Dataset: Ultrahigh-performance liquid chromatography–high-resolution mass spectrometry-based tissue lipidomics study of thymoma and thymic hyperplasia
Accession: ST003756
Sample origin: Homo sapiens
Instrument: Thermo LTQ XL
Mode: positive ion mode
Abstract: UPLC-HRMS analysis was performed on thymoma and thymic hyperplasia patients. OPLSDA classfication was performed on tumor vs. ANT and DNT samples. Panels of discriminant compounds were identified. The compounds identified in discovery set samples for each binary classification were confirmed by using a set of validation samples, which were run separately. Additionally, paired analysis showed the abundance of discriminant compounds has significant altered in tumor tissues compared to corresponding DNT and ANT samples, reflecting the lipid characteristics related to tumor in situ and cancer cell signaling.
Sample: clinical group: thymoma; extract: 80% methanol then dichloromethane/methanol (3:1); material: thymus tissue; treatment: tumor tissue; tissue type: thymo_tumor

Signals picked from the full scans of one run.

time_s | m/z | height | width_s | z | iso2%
537 | 761.464 | 2.6e4 | 20 | 1 | -
537 | 760.330 | 2.5e4 | 15 | 2 | -
537 | 760.933 | 2.0e4 | 10 | 2 | -
537 | 761.034 | 1.7e4 | 9 | 3 | -
537 | 763.028 | 1.6e4 | 15 | - | -
537 | 761.218 | 1.5e4 | 4 | 2 | -
537 | 760.974 | 1.4e4 | 13 | 3 | -
537 | 651.504 | 1.1e4 | 10 | - | -
537 | 754.532 | 9.9e3 | 20 | - | -
538 | 190.148 | 5.7e4 | 24 | - | -
538 | 764.592 | 5.3e4 | 23 | - | -
538 | 761.651 | 5.3e4 | 22 | - | -
538 | 283.741 | 3.6e4 | 23 | - | -
538 | 760.344 | 2.5e4 | 17 | 2 | -
538 | 734.520 | 2.3e4 | 7 | - | -
538 | 760.229 | 1.8e4 | 9 | - | -
538 | 762.721 | 1.4e4 | 8 | - | -
538 | 760.908 | 1.3e4 | 18 | 2 | -
539 | 768.550 | 7.5e4 | 18 | 1 | 10
539 | 782.565 | 4.7e4 | 21 | 1 | -
539 | 760.745 | 3.6e4 | 11 | - | -
539 | 198.686 | 3.3e4 | 10 | - | -
539 | 811.545 | 2.9e4 | 16 | - | -
539 | 190.399 | 2.5e4 | 24 | - | -
539 | 760.829 | 2.5e4 | 13 | - | -
539 | 810.448 | 2.2e4 | 11 | - | -
539 | 811.713 | 2.0e4 | 13 | - | -
539 | 811.480 | 2.0e4 | 10 | - | -
539 | 794.743 | 1.9e4 | 25 | - | -
539 | 760.918 | 1.7e4 | 14 | - | -
539 | 760.320 | 1.6e4 | 21 | 2 | -
539 | 618.026 | 1.6e4 | 5 | - | -
539 | 761.104 | 1.5e4 | 7 | 3 | -
539 | 760.965 | 1.4e4 | 21 | 3 | -
539 | 241.418 | 1.2e4 | 5 | - | -
539 | 760.204 | 1.2e4 | 12 | - | -
539 | 761.816 | 1.2e4 | 8 | - | -
539 | 761.164 | 1.2e4 | 5 | - | -
539 | 196.889 | 1.0e4 | 18 | - | -
539 | 771.574 | 9.6e3 | 16 | - | -
539 | 190.751 | 8.8e3 | 5 | - | -
539 | 762.804 | 8.5e3 | 14 | - | -
540 | 810.526 | 4.6e4 | 5 | - | -
540 | 760.438 | 3.6e4 | 24 | 1 | -
540 | 839.622 | 2.7e4 | 16 | - | -
540 | 760.283 | 2.2e4 | 15 | 1 | -
540 | 760.886 | 2.2e4 | 13 | 2 | -
540 | 196.251 | 2.2e4 | 15 | - | -
540 | 760.862 | 1.7e4 | 23 | 3 | -
540 | 707.576 | 1.2e4 | 15 | - | -
540 | 731.579 | 1.1e4 | 4 | - | -
540 | 315.321 | 1.0e4 | 5 | - | -
540 | 763.191 | 8.7e3 | 8 | - | -
541 | 760.803 | 2.3e4 | 20 | 2 | -
541 | 810.355 | 2.0e4 | 11 | - | -
541 | 760.241 | 2.0e4 | 7 | - | -
541 | 734.626 | 1.9e4 | 8 | - | -
541 | 965.656 | 1.9e4 | 11 | - | -
541 | 760.925 | 1.8e4 | 17 | - | -
541 | 876.551 | 1.8e4 | 34 | - | -
541 | 174.466 | 1.7e4 | 12 | - | -
541 | 810.264 | 1.5e4 | 10 | - | -
541 | 810.844 | 1.3e4 | 12 | - | -
541 | 198.692 | 1.3e4 | 13 | - | -
541 | 761.005 | 1.3e4 | 17 | 3 | -
541 | 196.382 | 1.1e4 | 14 | - | -
541 | 810.222 | 1.1e4 | 11 | - | -
541 | 810.326 | 9.4e3 | 17 | - | -
542 | 760.510 | 7.5e4 | 17 | 1 | -
542 | 202.652 | 3.9e4 | 17 | 2 | -
542 | 786.563 | 3.4e4 | 8 | - | -
542 | 735.551 | 2.7e4 | 5 | - | -
542 | 202.903 | 1.9e4 | 16 | - | -
542 | 564.533 | 1.8e4 | 15 | - | -
542 | 761.190 | 1.6e4 | 12 | - | -
542 | 174.578 | 1.5e4 | 10 | - | -
542 | 761.018 | 1.4e4 | 11 | - | -
542 | 760.266 | 1.2e4 | 22 | - | -
542 | 761.072 | 9.1e3 | 10 | - | -
543 | 771.606 | 5.9e4 | 17 | - | -
543 | 760.692 | 4.6e4 | 15 | - | -
543 | 811.535 | 3.2e4 | 9 | 1 | -
543 | 761.447 | 2.2e4 | 6 | - | -
543 | 635.542 | 2.0e4 | 19 | - | -
543 | 196.371 | 1.1e4 | 15 | - | -
543 | 766.713 | 7.9e3 | 18 | - | -
543 | 814.608 | 4.8e4 | 15 | 1 | -
543 | 810.343 | 1.7e4 | 12 | 2 | -
543 | 810.826 | 1.6e4 | 7 | - | -
543 | 760.952 | 1.3e4 | 9 | - | -
543 | 798.539 | 8.8e3 | 27 | - | -
543 | 877.555 | 8.5e3 | 10 | - | -
543 | 813.288 | 8.3e3 | 14 | - | -
543 | 1142.264 | 7.9e3 | 31 | - | -
544 | 760.501 | 7.0e4 | 16 | 1 | -
544 | 810.508 | 5.3e4 | 8 | 1 | 18
544 | 810.700 | 4.3e4 | 7 | 1 | -
544 | 706.573 | 2.7e4 | 17 | - | -
544 | 810.738 | 2.0e4 | 14 | 1 | -
544 | 810.421 | 1.5e4 | 19 | 3 | -
544 | 759.626 | 1.5e4 | 17 | - | -
544 | 926.566 | 1.1e4 | 16 | - | -
544 | 241.410 | 9.9e3 | 7 | - | -
544 | 196.890 | 8.3e3 | 9 | - | -
545 | 760.662 | 7.0e4 | 22 | - | -
545 | 810.520 | 6.1e4 | 10 | 1 | 16
545 | 810.689 | 5.7e4 | 8 | 1 | -
545 | 810.541 | 5.6e4 | 16 | - | -
545 | 634.538 | 4.6e4 | 15 | - | -
545 | 811.688 | 2.6e4 | 4 | - | -
545 | 812.656 | 1.5e4 | 12 | - | -
545 | 837.640 | 1.5e4 | 7 | - | -
545 | 772.610 | 1.3e4 | 15 | - | -
545 | 810.236 | 1.1e4 | 12 | - | -
545 | 835.600 | 9.0e3 | 8 | - | -
545 | 193.359 | 8.7e3 | 18 | - | -
545 | 811.772 | 8.2e3 | 4 | - | -
546 | 760.532 | 6.9e4 | 7 | 1 | -
546 | 758.626 | 5.3e4 | 19 | 1 | -
546 | 810.669 | 5.2e4 | 10 | 1 | -
546 | 794.569 | 4.2e4 | 11 | 1 | -
546 | 810.833 | 1.1e4 | 10 | - | -
546 | 810.276 | 8.5e3 | 9 | - | -
547 | 761.556 | 7.5e4 | 5 | 1 | -
547 | 760.342 | 9.7e3 | 7 | - | -
548 | 796.619 | 7.2e4 | 16 | 1 | -
548 | 760.493 | 3.5e4 | 4 | - | -
548 | 196.811 | 3.2e4 | 5 | - | -
548 | 810.496 | 3.0e4 | 6 | 1 | -
548 | 734.546 | 2.5e4 | 6 | - | -
548 | 810.404 | 1.4e4 | 7 | - | -
548 | 811.723 | 1.2e4 | 6 | - | -
548 | 810.919 | 1.1e4 | 12 | - | -
549 | 760.509 | 3.9e4 | 9 | - | -
549 | 786.497 | 1.7e4 | 7 | - | -
550 | 932.618 | 3.8e4 | 14 | 1 | -
550 | 832.578 | 2.3e4 | 19 | 1 | -
550 | 794.725 | 1.6e4 | 23 | - | -
550 | 787.679 | 1.4e4 | 5 | - | -
550 | 848.553 | 1.2e4 | 19 | 1 | -
550 | 786.410 | 1.1e4 | 10 | 2 | -
550 | 836.652 | 8.8e3 | 5 | - | -
550 | 785.085 | 8.2e3 | 4 | 2 | -
550 | 718.573 | 7.7e3 | 12 | - | -
551 | 810.528 | 3.7e4 | 8 | - | -
551 | 739.545 | 1.1e4 | 10 | - | -
551 | 809.584 | 9.6e3 | 9 | - | -
551 | 760.608 | 8.2e4 | 6 | - | -
551 | 786.531 | 2.4e4 | 8 | - | -
551 | 783.609 | 1.7e4 | 15 | - | -
551 | 760.416 | 1.0e4 | 5 | - | -
553 | 812.564 | 1.1e4 | 16 | - | -
553 | 720.554 | 1.0e4 | 16 | - | -
553 | 786.430 | 9.0e3 | 5 | - | -
554 | 196.803 | 1.9e4 | 6 | - | -
554 | 818.601 | 1.1e4 | 8 | - | -
554 | 429.182 | 9.6e3 | 8 | - | -
554 | 811.678 | 9.6e3 | 8 | - | -
554 | 786.807 | 8.8e3 | 6 | - | -
555 | 782.605 | 4.3e4 | 13 | - | -
555 | 811.578 | 3.0e4 | 6 | - | -
556 | 786.578 | 6.6e4 | 6 | - | -
556 | 811.562 | 2.1e4 | 5 | - | -
557 | 750.543 | 3.2e4 | 14 | 1 | -
557 | 906.603 | 2.1e4 | 13 | - | -
557 | 772.585 | 1.1e4 | 17 | - | -
558 | 746.569 | 5.0e4 | 19 | 1 | -
558 | 862.628 | 2.3e4 | 18 | 1 | -
558 | 708.510 | 2.2e4 | 12 | 1 | -
558 | 429.403 | 1.3e4 | 13 | 1 | -
559 | 583.587 | 7.5e4 | 8 | 1 | 6
559 | 770.569 | 1.1e4 | 8 | - | -
561 | 907.606 | 8.6e3 | 17 | - | -
562 | 726.542 | 2.5e4 | 16 | 1 | -
563 | 582.592 | 1.5e4 | 14 | - | -
563 | 812.586 | 1.4e4 | 7 | - | -
563 | 812.647 | 1.3e4 | 14 | 1 | -
563 | 786.659 | 8.4e4 | 21 | 1 | -
563 | 537.534 | 1.8e4 | 15 | - | -
563 | 787.474 | 1.3e4 | 16 | - | -
563 | 812.570 | 1.3e4 | 10 | - | -
564 | 902.566 | 3.1e4 | 16 | - | -
564 | 786.701 | 3.1e4 | 7 | 1 | -
564 | 786.824 | 1.4e4 | 10 | 2 | -
564 | 788.841 | 8.0e3 | 8 | - | -
565 | 787.437 | 9.7e3 | 12 | 3 | -
565 | 874.571 | 9.3e3 | 23 | 1 | -
566 | 786.547 | 7.6e4 | 16 | 1 | -
566 | 786.524 | 6.8e4 | 21 | - | -
566 | 821.580 | 1.1e4 | 18 | - | -
566 | 786.905 | 9.2e3 | 14 | 3 | -
566 | 787.339 | 8.2e3 | 15 | - | -
566 | 786.096 | 8.1e3 | 15 | - | -
567 | 786.691 | 5.1e4 | 21 | 1 | -
567 | 786.463 | 3.4e4 | 20 | 1 | 17
567 | 786.313 | 1.4e4 | 16 | 1 | -
567 | 786.188 | 1.1e4 | 16 | 1 | -
567 | 788.055 | 1.0e4 | 5 | - | -
567 | 787.986 | 9.5e3 | 14 | 2 | -
567 | 787.159 | 9.1e3 | 10 | 3 | -
567 | 787.059 | 8.8e3 | 15 | 3 | -
567 | 786.072 | 8.6e3 | 12 | - | -
567 | 789.344 | 8.2e3 | 13 | - | -
567 | 197.154 | 8.0e3 | 19 | - | -
568 | 196.806 | 2.2e4 | 5 | - | -
568 | 786.338 | 2.1e4 | 16 | 2 | -
568 | 786.322 | 1.8e4 | 17 | - | -
568 | 787.745 | 1.5e4 | 18 | 2 | -
568 | 786.265 | 1.5e4 | 14 | 1 | -
568 | 824.553 | 1.2e4 | 19 | 1 | -
568 | 786.841 | 1.2e4 | 8 | 2 | -
568 | 786.179 | 1.2e4 | 16 | - | -
568 | 786.990 | 1.2e4 | 12 | 2 | -
568 | 787.429 | 1.1e4 | 15 | 3 | -
568 | 786.230 | 1.0e4 | 5 | - | -
568 | 787.944 | 1.0e4 | 5 | 1 | -
568 | 787.903 | 1.0e4 | 9 | 2 | -
568 | 786.958 | 1.0e4 | 17 | 2 | -
568 | 789.170 | 1.0e4 | 11 | - | -
568 | 787.853 | 9.4e3 | 16 | - | -
568 | 786.030 | 9.3e3 | 11 | 3 | -
568 | 965.665 | 8.3e3 | 5 | - | -
569 | 196.778 | 2.3e4 | 16 | - | -
569 | 174.691 | 2.0e4 | 9 | - | -
569 | 174.802 | 1.6e4 | 11 | - | -
569 | 787.480 | 1.4e4 | 16 | 3 | -
569 | 787.886 | 1.2e4 | 20 | 1 | -
569 | 786.979 | 1.1e4 | 16 | 3 | -
569 | 787.794 | 9.9e3 | 16 | - | -
569 | 787.020 | 9.4e3 | 11 | - | -
569 | 787.222 | 8.8e3 | 14 | - | -
569 | 788.013 | 8.7e3 | 12 | - | -
569 | 786.196 | 8.4e3 | 11 | - | -
569 | 785.902 | 7.7e3 | 11 | 3 | -
570 | 787.668 | 5.1e4 | 16 | 1 | -
570 | 196.653 | 4.1e4 | 22 | - | -
570 | 692.521 | 3.1e4 | 14 | - | -
570 | 787.690 | 2.8e4 | 17 | 1 | -
570 | 196.903 | 2.0e4 | 23 | - | -
570 | 786.346 | 1.9e4 | 22 | 2 | -
570 | 786.947 | 1.6e4 | 12 | 2 | -
570 | 786.259 | 1.6e4 | 13 | 2 | -
570 | 786.280 | 1.5e4 | 16 | 2 | -
570 | 786.933 | 1.3e4 | 16 | 3 | -
570 | 787.933 | 1.3e4 | 9 | 1 | -
570 | 786.246 | 1.3e4 | 14 | - | -
570 | 794.739 | 1.2e4 | 27 | - | -
570 | 822.080 | 1.2e4 | 11 | 2 | -
570 | 787.808 | 1.2e4 | 17 | 1 | -
570 | 787.876 | 1.1e4 | 13 | - | -
570 | 786.138 | 1.0e4 | 10 | 1 | -
570 | 788.919 | 9.0e3 | 13 | - | -
570 | 786.082 | 8.7e3 | 21 | - | -
570 | 786.172 | 8.6e3 | 12 | - | -
570 | 787.918 | 8.5e3 | 19 | - | -
570 | 787.076 | 8.2e3 | 11 | 3 | -
570 | 786.088 | 8.0e3 | 5 | - | -
571 | 786.531 | 9.3e4 | 10 | 1 | -
571 | 786.716 | 4.4e4 | 13 | 1 | 32
571 | 787.533 | 4.2e4 | 13 | - | -
571 | 786.455 | 2.9e4 | 14 | 3 | -
571 | 789.627 | 2.4e4 | 22 | - | -
571 | 786.814 | 2.0e4 | 7 | 1 | 38
571 | 198.686 | 1.7e4 | 20 | - | -
571 | 903.569 | 1.4e4 | 17 | - | -
571 | 786.124 | 9.2e3 | 16 | - | -
572 | 786.497 | 5.1e4 | 15 | 1 | 16
572 | 786.513 | 4.7e4 | 16 | 1 | 17
572 | 787.715 | 2.5e4 | 9 | 1 | -
572 | 196.807 | 2.5e4 | 11 | - | -
572 | 797.586 | 2.0e4 | 13 | 2 | -
572 | 786.380 | 1.8e4 | 15 | 2 | -
572 | 786.363 | 1.7e4 | 15 | 2 | -
572 | 786.862 | 1.5e4 | 19 | 2 | -
572 | 786.918 | 1.5e4 | 22 | 2 | -
572 | 788.557 | 1.4e4 | 12 | 2 | -
572 | 786.205 | 1.3e4 | 15 | 1 | -
572 | 786.297 | 1.3e4 | 17 | 2 | -
572 | 787.833 | 1.3e4 | 18 | - | -
572 | 786.223 | 1.1e4 | 19 | - | -
572 | 788.079 | 8.3e3 | 6 | - | -
572 | 834.598 | 8.0e3 | 16 | - | -
572 | 787.954 | 7.9e3 | 15 | - | -
573 | 738.542 | 3.5e4 | 14 | 1 | 14
573 | 750.588 | 3.0e4 | 22 | - | -
573 | 786.472 | 3.0e4 | 22 | - | -
573 | 786.371 | 1.4e4 | 26 | 1 | -
573 | 785.604 | 1.3e4 | 16 | 2 | -
573 | 787.766 | 1.2e4 | 17 | 1 | -
573 | 786.305 | 1.2e4 | 21 | - | -
573 | 787.045 | 8.9e3 | 18 | 3 | -
573 | 787.571 | 9.4e4 | 20 | 1 | -
573 | 786.679 | 6.7e4 | 15 | - | -
573 | 786.728 | 2.7e4 | 15 | 1 | -
573 | 786.413 | 2.1e4 | 20 | 3 | -
573 | 786.330 | 1.3e4 | 17 | 2 | -
573 | 693.525 | 1.2e4 | 14 | - | -
573 | 789.166 | 1.1e4 | 14 | - | -
574 | 787.556 | 4.5e4 | 12 | 1 | -
574 | 786.736 | 2.8e4 | 18 | 1 | -
574 | 196.803 | 2.2e4 | 5 | - | -
574 | 429.185 | 1.1e4 | 13 | - | -
574 | 760.624 | 9.9e3 | 7 | - | -
574 | 788.844 | 9.5e3 | 16 | - | -
575 | 198.688 | 1.5e4 | 18 | - | -
576 | 811.655 | 1.1e4 | 17 | - | -
576 | 627.510 | 1.1e4 | 7 | - | -
576 | 786.156 | 1.1e4 | 20 | - | -
577 | 196.800 | 2.1e4 | 5 | - | -
577 | 786.927 | 1.2e4 | 6 | 2 | -
577 | 504.499 | 1.0e4 | 17 | - | -
577 | 429.187 | 8.4e3 | 4 | - | -
578 | 790.625 | 9.1e3 | 9 | - | -
579 | 787.537 | 2.5e4 | 8 | - | -
579 | 786.848 | 1.1e4 | 9 | - | -
580 | 659.542 | 2.5e4 | 13 | - | -
580 | 786.698 | 2.1e4 | 10 | - | -
580 | 825.616 | 1.4e4 | 24 | - | -
580 | 602.501 | 7.9e3 | 8 | - | -
581 | 794.584 | 1.6e4 | 7 | - | -
581 | 564.530 | 9.6e3 | 12 | - | -
582 | 728.602 | 4.2e4 | 14 | 1 | 16
582 | 768.621 | 2.1e4 | 16 | 1 | -
582 | 586.526 | 1.8e4 | 30 | 1 | -
582 | 627.499 | 1.3e4 | 9 | - | -
582 | 769.481 | 7.8e3 | 12 | - | -
583 | 824.612 | 2.6e4 | 27 | - | -
583 | 192.141 | 1.4e4 | 16 | - | -
583 | 198.690 | 1.3e4 | 18 | - | -
583 | 718.509 | 8.5e3 | 16 | - | -
584 | 745.621 | 5.4e4 | 18 | 1 | 15
584 | 658.539 | 4.8e4 | 15 | - | -
584 | 196.806 | 2.7e4 | 8 | - | -
584 | 769.496 | 1.3e4 | 10 | - | -
584 | 769.610 | 1.3e4 | 11 | - | -
584 | 628.518 | 1.1e4 | 14 | 1 | -
584 | 813.599 | 1.0e4 | 15 | - | -
584 | 578.497 | 7.8e3 | 7 | - | -
584 | 750.601 | 5.7e4 | 16 | 1 | 10
584 | 786.537 | 3.8e4 | 6 | - | -
584 | 884.519 | 1.5e4 | 18 | 1 | -
584 | 660.555 | 1.0e4 | 17 | 1 | -
584 | 718.563 | 9.6e3 | 14 | - | -
584 | 585.591 | 8.4e3 | 9 | 1 | -
585 | 768.533 | 5.4e4 | 7 | 1 | -
585 | 790.532 | 2.0e4 | 18 | 1 | -
585 | 768.486 | 1.5e4 | 18 | 1 | -
585 | 796.637 | 1.2e4 | 6 | - | -
585 | 577.499 | 1.2e4 | 7 | - | -
585 | 768.464 | 1.1e4 | 13 | 1 | -
585 | 627.530 | 9.3e3 | 8 | - | -
585 | 768.398 | 8.4e3 | 10 | 3 | -
586 | 540.533 | 5.4e4 | 16 | 1 | -
587 | 768.581 | 8.0e4 | 12 | 1 | -
587 | 196.801 | 2.0e4 | 3 | - | -
587 | 627.509 | 1.7e4 | 7 | - | -
587 | 684.554 | 1.5e4 | 15 | 1 | -
587 | 787.556 | 1.2e4 | 5 | - | -
587 | 686.570 | 1.1e4 | 20 | 1 | -
587 | 744.579 | 8.7e3 | 8 | - | -
588 | 768.445 | 1.1e4 | 12 | - | -
589 | 712.585 | 8.6e3 | 13 | - | -
590 | 856.524 | 8.4e3 | 19 | - | -
591 | 882.604 | 9.9e4 | 14 | 1 | 12
591 | 808.582 | 9.9e4 | 14 | 1 | -
591 | 822.634 | 6.2e4 | 14 | - | -
591 | 735.627 | 3.9e4 | 14 | 1 | -
591 | 196.805 | 1.5e4 | 8 | - | -
591 | 504.493 | 1.0e4 | 7 | - | -
591 | 709.513 | 8.8e3 | 25 | - | -
592 | 776.615 | 4.7e4 | 11 | 1 | 9
592 | 824.635 | 9.4e3 | 19 | - | -
592 | 530.322 | 9.1e3 | 12 | - | -
592 | 526.290 | 7.8e3 | 15 | - | -
593 | 784.583 | 5.4e4 | 14 | 1 | -
593 | 972.492 | 9.7e3 | 21 | - | -
593 | 198.681 | 8.3e3 | 11 | - | -
594 | 826.628 | 2.2e4 | 13 | - | -
594 | 768.619 | 8.0e3 | 9 | - | -
595 | 145.169 | 2.9e4 | 16 | - | -
595 | 823.637 | 2.6e4 | 17 | - | -
596 | 772.583 | 1.2e4 | 13 | 1 | -
597 | 827.631 | 1.3e4 | 13 | - | -
597 | 100.111 | 8.3e3 | 21 | - | -
600 | 640.621 | 8.3e3 | 10 | 1 | -
601 | 196.806 | 1.5e4 | 12 | - | -
601 | 141.138 | 1.3e4 | 28 | - | -
604 | 788.541 | 7.9e3 | 30 | - | -
605 | 794.604 | 5.6e4 | 15 | 1 | -
605 | 661.633 | 1.1e4 | 54 | 1 | -
605 | 908.619 | 1.1e4 | 14 | 1 | -
606 | 812.584 | 7.5e4 | 5 | 1 | -
606 | 753.561 | 6.5e4 | 17 | - | -
606 | 812.705 | 2.4e4 | 17 | - | -
606 | 790.529 | 1.8e4 | 7 | - | -
606 | 838.648 | 1.4e4 | 11 | - | -
606 | 504.491 | 1.0e4 | 14 | - | -
606 | 597.591 | 8.7e3 | 16 | 1 | -
606 | 835.664 | 7.9e3 | 13 | 1 | -
607 | 196.799 | 1.8e4 | 9 | - | -
